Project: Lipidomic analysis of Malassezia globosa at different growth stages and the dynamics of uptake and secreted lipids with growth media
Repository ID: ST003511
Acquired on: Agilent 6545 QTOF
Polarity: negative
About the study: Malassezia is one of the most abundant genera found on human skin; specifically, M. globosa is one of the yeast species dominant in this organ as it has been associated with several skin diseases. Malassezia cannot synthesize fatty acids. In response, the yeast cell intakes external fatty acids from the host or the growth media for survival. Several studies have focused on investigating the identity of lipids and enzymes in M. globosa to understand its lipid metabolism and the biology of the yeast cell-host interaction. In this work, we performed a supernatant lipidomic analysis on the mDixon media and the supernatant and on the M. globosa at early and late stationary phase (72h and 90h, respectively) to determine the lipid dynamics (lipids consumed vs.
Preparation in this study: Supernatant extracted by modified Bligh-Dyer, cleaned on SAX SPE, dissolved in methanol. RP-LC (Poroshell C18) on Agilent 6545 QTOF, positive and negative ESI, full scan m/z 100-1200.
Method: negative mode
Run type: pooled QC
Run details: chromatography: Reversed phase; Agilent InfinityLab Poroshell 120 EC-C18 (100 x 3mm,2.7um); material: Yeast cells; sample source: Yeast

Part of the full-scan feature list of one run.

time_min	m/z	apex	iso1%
3.74	139.007	1.2e3	-
3.75	400.270	2.7e3	32
3.75	338.252	2.6e3	32
3.75	356.263	2.4e3	-
3.75	268.265	2.0e3	28
3.75	337.256	1.3e3	-
3.75	265.149	1.1e3	-
3.75	357.266	1.1e3	-
3.75	426.249	2.3e3	-
3.75	473.098	1.8e3	27
3.75	107.025	1.4e3	-
3.75	313.292	1.4e3	-
3.75	293.179	1.1e3	-
3.75	564.305	1.0e3	-
3.76	647.501	1.7e3	52
3.76	380.243	1.6e3	-
3.76	475.095	2.1e3	-
3.77	451.308	2.9e3	-
3.77	130.997	1.5e3	-
3.77	565.302	1.4e3	-
3.83	180.924	1.0e3	-
3.84	133.010	2.6e3	-
3.87	220.027	1.3e3	-
3.88	247.024	1.2e3	-
3.89	176.020	1.1e3	-
3.90	295.229	1.7e3	-
3.91	174.828	1.7e3	-
3.91	233.009	1.2e3	-
3.93	157.871	1.1e3	-
3.98	879.611	1.3e3	61
3.99	107.025	1.4e3	-
4.00	955.971	1.5e3	-
4.00	221.024	1.4e3	-
4.01	1053.870	1.1e3	-
4.02	982.990	2.5e3	-
4.03	299.261	1.5e3	-
4.04	155.874	1.4e3	-
4.05	473.285	2.7e3	35
4.06	157.015	1.8e3	-
4.09	225.223	1.2e3	-
